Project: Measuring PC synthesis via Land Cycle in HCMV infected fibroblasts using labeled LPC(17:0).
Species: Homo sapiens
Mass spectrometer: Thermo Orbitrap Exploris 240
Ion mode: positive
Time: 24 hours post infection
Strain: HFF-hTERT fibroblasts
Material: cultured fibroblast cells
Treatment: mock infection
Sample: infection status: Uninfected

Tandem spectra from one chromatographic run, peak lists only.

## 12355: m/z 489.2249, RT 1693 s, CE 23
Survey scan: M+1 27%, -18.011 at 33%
peak_list:
  489.225: 100
  202.066: 11
  167.892: 6
  94.911: 5
  133.169: 5
  76.003: 5

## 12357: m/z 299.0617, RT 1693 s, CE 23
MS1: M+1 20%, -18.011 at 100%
peak_list:
  299.061: 100
  259.031: 97
  128.053: 79
  161.799: 78
  60.051: 78
  228.968: 77
  164.093: 71
  201.993: 70

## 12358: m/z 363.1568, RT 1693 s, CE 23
peak_list:
  363.156: 100
  228.167: 21
  196.937: 19
  162.084: 19
  143.005: 18
  243.889: 17

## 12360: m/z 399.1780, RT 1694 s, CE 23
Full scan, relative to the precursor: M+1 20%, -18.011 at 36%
peak_list:
  399.178: 100
  228.960: 3
  97.075: 2
  228.972: 2
  96.084: 2

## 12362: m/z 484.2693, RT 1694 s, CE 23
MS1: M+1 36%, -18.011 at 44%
peak_list:
  484.274: 100
  301.790: 50
  380.437: 43
  237.288: 43
  165.126: 43
  341.697: 41
  242.213: 40
  407.662: 40
  85.980: 39

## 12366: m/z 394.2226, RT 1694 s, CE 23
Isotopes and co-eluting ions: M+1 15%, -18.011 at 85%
peak_list:
  202.089: 100
  228.972: 77
  333.798: 64
  228.959: 61
  252.912: 56
  255.835: 54
  137.863: 52
  164.866: 47
  137.958: 46
  137.164: 46
  80.017: 44

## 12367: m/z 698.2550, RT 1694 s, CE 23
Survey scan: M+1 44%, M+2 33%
peak_list:
  239.095: 100
  295.103: 94
  88.978: 93
  466.960: 79
  86.040: 78
  227.841: 75

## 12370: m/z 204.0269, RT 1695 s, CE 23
peak_list:
  204.027: 100
  202.089: 27
  118.922: 15
  64.073: 15
  90.891: 14
  126.112: 14
  197.854: 14
  202.186: 13
  146.977: 13

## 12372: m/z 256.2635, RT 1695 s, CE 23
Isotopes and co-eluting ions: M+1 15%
peak_list:
  256.263: 100
  228.968: 1

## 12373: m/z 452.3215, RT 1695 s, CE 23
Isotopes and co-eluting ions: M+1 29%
peak_list:
  328.936: 100
  88.978: 97
  372.705: 90
  58.014: 80
  341.937: 77
  103.887: 77
  60.985: 76
  98.097: 72
  286.303: 72

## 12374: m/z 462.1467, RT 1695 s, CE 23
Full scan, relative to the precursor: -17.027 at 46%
peak_list:
  69.857: 100
  151.684: 98
  167.286: 87
  225.871: 83
  83.808: 82
  179.512: 81
  178.295: 79
  282.605: 77
  63.845: 75
  52.452: 75
  234.219: 70

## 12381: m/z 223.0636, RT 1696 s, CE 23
peak_list:
  223.064: 100
  179.951: 31
  148.092: 22
  176.976: 22

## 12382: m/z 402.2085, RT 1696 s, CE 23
peak_list:
  95.348: 100
  173.558: 97
  172.670: 94
  138.525: 94
  101.005: 94
  272.625: 89
  60.673: 88
  60.073: 87
  382.542: 85
  173.641: 85
  135.839: 84
  172.346: 83
  77.375: 79

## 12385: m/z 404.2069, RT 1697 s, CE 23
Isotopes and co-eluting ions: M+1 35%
peak_list:
  228.964: 100
  202.089: 95
  398.081: 54
  391.800: 51

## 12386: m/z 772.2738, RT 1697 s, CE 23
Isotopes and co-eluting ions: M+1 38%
peak_list:
  202.089: 100
  368.049: 67
  213.043: 57
  147.134: 56
  121.851: 55
  201.242: 53

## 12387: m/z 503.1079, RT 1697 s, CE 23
peak_list:
  299.062: 100
  415.037: 71
  149.045: 33
  281.051: 33
  359.030: 32
  221.084: 31
  364.064: 29
  181.208: 29
  219.862: 28
  214.014: 27
  287.684: 25
  119.989: 25
  111.111: 24

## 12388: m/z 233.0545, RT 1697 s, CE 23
peak_list:
  233.054: 100
  136.889: 11
  157.174: 10
  220.832: 10

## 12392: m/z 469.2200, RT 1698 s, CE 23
peak_list:
  469.220: 100
  202.066: 81
  50.931: 43
  95.917: 40
  194.964: 38

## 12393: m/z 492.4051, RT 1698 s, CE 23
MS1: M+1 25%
peak_list:
  63.921: 100
  63.924: 97
  61.986: 84
  64.916: 82
  114.852: 80
  111.006: 77
  112.907: 77
  139.989: 67

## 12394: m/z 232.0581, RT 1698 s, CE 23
peak_list:
  232.058: 100
  106.145: 16
  94.966: 15
  78.029: 15
  161.795: 14
  93.102: 13

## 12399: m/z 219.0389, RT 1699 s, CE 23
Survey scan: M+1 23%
peak_list:
  219.038: 100
  202.089: 27
  135.892: 19
  89.937: 15

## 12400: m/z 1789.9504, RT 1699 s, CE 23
peak_list:
  202.078: 100
  202.469: 19
  370.569: 19
  1031.291: 19
  193.825: 17
  700.705: 17
  156.636: 17
  163.893: 17

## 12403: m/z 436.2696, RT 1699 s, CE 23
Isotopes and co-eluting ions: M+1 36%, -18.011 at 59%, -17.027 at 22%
peak_list:
  202.078: 100
  88.978: 25
  77.581: 18
  53.651: 17
  290.574: 16
  74.722: 16
  114.797: 16
  62.563: 16
  56.406: 15
  112.112: 15
  148.703: 15
  51.606: 15
  116.433: 15

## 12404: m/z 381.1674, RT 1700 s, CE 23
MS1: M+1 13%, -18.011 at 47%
peak_list:
  381.167: 100
  202.078: 30
  228.967: 7
  167.191: 6
  52.969: 5
  50.078: 5
  134.902: 5
  88.978: 5
  210.060: 5
  195.055: 5
  290.279: 5
  328.899: 4

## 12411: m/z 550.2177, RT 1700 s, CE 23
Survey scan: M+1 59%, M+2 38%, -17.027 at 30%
peak_list:
  202.078: 100
  203.082: 26
  119.150: 19
  74.980: 18
  70.985: 18
  104.861: 17

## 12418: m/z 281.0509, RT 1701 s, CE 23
peak_list:
  202.078: 100
  281.051: 26
  103.100: 18
  211.944: 17
  186.173: 17
  231.809: 17
  105.037: 16
  96.946: 16
  162.819: 15
  237.242: 15

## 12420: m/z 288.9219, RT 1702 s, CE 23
peak_list:
  220.935: 100
  158.499: 79
  225.675: 79
  126.692: 78
  78.240: 74
  103.829: 74
  71.645: 72

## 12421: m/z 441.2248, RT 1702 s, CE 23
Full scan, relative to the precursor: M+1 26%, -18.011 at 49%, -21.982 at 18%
peak_list:
  441.224: 100
  421.105: 5

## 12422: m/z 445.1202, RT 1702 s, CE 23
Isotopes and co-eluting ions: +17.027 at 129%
peak_list:
  247.987: 100
  88.978: 99
  228.965: 97
  360.780: 95
  71.912: 87

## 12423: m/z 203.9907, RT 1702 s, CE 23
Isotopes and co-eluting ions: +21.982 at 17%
peak_list:
  203.991: 100
  88.978: 18
  85.109: 15
  101.112: 15
  77.985: 12
  160.969: 12

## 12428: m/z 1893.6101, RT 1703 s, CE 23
peak_list:
  529.347: 100
  195.829: 99
  163.313: 97
  1058.785: 96
  753.931: 95
  1687.180: 95
  231.331: 94

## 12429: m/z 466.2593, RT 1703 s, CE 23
peak_list:
  51.016: 100
  238.907: 100
  70.914: 95
  459.228: 94
  133.874: 89
  418.992: 87

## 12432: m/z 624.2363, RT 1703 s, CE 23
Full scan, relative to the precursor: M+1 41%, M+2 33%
peak_list:
  202.089: 100
  228.962: 75
  65.971: 50
  260.295: 46

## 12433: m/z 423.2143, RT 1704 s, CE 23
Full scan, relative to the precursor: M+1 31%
peak_list:
  423.214: 100
  228.961: 16
  392.015: 10
  394.108: 9
  259.089: 8
  54.016: 8

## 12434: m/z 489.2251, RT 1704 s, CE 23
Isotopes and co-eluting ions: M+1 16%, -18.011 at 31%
peak_list:
  489.226: 100
  228.961: 24
  400.986: 9
  88.978: 7
  271.285: 7
  266.717: 7
  289.817: 7
  371.848: 6
  216.150: 6

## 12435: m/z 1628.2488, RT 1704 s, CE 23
peak_list:
  725.305: 100
  443.803: 86
  158.528: 83
  591.479: 80
  239.558: 77

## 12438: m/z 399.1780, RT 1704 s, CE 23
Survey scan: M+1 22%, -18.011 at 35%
peak_list:
  399.178: 100
  228.968: 5
  188.881: 3
  88.978: 2
  173.833: 2
  205.008: 2
  54.059: 2
  235.860: 2
  201.004: 2

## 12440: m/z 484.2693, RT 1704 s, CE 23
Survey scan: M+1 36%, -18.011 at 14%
peak_list:
  484.275: 100
  475.165: 92
  128.961: 88
  83.867: 87
  88.978: 86
  224.064: 82
  73.056: 76
  67.018: 72
  222.261: 68

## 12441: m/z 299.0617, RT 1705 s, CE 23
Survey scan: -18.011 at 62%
peak_list:
  299.063: 100
  217.861: 91
  147.146: 88
  85.863: 80

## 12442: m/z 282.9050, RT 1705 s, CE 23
peak_list:
  165.994: 100
  191.826: 99
  267.335: 97
  89.079: 92
  101.027: 91
  80.039: 83

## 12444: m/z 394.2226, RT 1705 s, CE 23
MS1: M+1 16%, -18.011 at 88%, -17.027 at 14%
peak_list:
  228.965: 100
  371.946: 69
  345.036: 66
  62.051: 64
  318.966: 59

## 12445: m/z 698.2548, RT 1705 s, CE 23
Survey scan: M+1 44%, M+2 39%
peak_list:
  369.123: 100
  202.089: 99
  606.877: 55
  197.246: 55
  228.973: 53
  86.862: 53
  440.845: 49

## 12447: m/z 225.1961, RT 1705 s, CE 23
peak_list:
  225.196: 100
  202.089: 23
  98.117: 15
  80.027: 15
  60.916: 15
  51.946: 14
  50.068: 14

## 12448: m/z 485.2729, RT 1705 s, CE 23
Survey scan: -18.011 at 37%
peak_list:
  202.089: 100
  52.166: 73
  78.343: 71
  75.195: 71
  182.290: 69
  207.245: 67
  275.687: 66
  440.576: 65
  217.583: 65
  115.720: 62
  72.531: 61
  56.199: 60
  72.825: 59
  167.681: 59
  60.743: 58

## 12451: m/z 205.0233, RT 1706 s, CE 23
peak_list:
  205.023: 100
  202.066: 25
  88.978: 16
  67.882: 10

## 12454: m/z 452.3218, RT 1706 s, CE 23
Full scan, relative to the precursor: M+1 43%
peak_list:
  101.558: 100
  155.426: 97
  147.261: 96
  104.318: 95
  120.291: 94
  106.182: 90
  330.690: 90
  163.257: 89
  222.538: 89
  138.605: 89
  63.889: 88
  84.232: 87
  112.565: 84

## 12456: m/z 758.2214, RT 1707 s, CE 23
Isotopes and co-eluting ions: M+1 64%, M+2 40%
peak_list:
  299.062: 100
  429.089: 76
  503.107: 61
  355.070: 59
  281.051: 48
  415.036: 44
  359.028: 40
  239.096: 20
  221.084: 19
  225.043: 16
  149.045: 15
  341.018: 13
  295.104: 10
  758.221: 9
  475.002: 8
  80.948: 7
  167.056: 7
  701.475: 7
  134.912: 7
  245.723: 6
  275.894: 6
  227.141: 6

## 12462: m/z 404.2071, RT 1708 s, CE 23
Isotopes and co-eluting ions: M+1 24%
peak_list:
  202.089: 100
  191.179: 53
  228.964: 49
  351.880: 48

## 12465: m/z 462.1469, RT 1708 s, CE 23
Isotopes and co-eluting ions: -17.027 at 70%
peak_list:
  202.089: 100
  79.162: 63
  59.293: 55
  237.498: 51
  104.023: 50
  170.415: 50
  104.393: 48
  135.907: 48
  255.374: 45

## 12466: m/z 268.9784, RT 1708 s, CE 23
peak_list:
  202.089: 100
  112.990: 53
  50.905: 48
  190.024: 46
  124.880: 44

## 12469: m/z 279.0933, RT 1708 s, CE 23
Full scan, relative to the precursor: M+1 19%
peak_list:
  279.093: 100
  228.961: 7
  228.973: 5
  270.793: 4

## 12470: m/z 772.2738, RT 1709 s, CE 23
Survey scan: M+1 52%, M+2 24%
peak_list:
  140.859: 100
  81.027: 96
  193.918: 93
  81.875: 90

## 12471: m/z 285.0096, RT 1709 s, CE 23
peak_list:
  202.090: 100
  274.152: 49
  254.147: 47
  163.188: 47
  50.066: 46
  148.901: 43

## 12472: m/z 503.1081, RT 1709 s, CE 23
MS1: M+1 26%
peak_list:
  415.036: 100
  299.063: 55
  202.089: 43
  281.050: 42
  167.055: 39
  503.107: 26
  114.840: 25
  216.143: 25
  88.978: 24
  98.036: 22
  80.063: 22

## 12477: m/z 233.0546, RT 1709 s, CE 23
peak_list:
  233.054: 100
  228.966: 68
  130.044: 17
  50.957: 15
  176.183: 15

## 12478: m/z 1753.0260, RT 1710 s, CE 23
peak_list:
  1326.412: 100
  449.848: 97
  603.207: 95
  258.487: 89
  782.241: 89
  1406.865: 88
  963.569: 86
  289.405: 85
  426.229: 85
  370.175: 76
  383.638: 75

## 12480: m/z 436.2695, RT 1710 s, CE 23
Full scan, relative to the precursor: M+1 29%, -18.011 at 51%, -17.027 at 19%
peak_list:
  194.051: 100
  81.935: 98
  228.964: 95
  73.939: 90
  88.978: 88
  424.350: 86
  268.247: 85
  355.837: 80

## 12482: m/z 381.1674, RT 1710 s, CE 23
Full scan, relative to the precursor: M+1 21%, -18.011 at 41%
peak_list:
  381.167: 100
  88.978: 7
  352.203: 6
  140.967: 5
  113.861: 5

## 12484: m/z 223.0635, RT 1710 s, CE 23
peak_list:
  223.064: 100
  77.890: 22
  102.007: 22
  160.955: 21
  73.031: 21
  215.132: 19

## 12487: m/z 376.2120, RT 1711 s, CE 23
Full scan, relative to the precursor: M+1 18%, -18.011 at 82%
peak_list:
  269.079: 100
  256.831: 95
  243.025: 93
  140.060: 89

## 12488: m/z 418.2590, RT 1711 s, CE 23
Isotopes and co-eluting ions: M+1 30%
peak_list:
  57.897: 100
  287.128: 98
  162.917: 95
  184.053: 90
  400.335: 89
  116.918: 82
  233.032: 81

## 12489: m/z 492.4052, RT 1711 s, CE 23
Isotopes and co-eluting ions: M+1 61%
peak_list:
  374.784: 100
  272.839: 97
  94.896: 91
  488.500: 90
  112.140: 87
  345.102: 87

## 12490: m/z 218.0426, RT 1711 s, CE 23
peak_list:
  218.042: 100
  202.089: 40
  178.848: 22
  82.892: 20
  164.042: 20
  110.903: 20
  127.114: 19
  58.980: 19
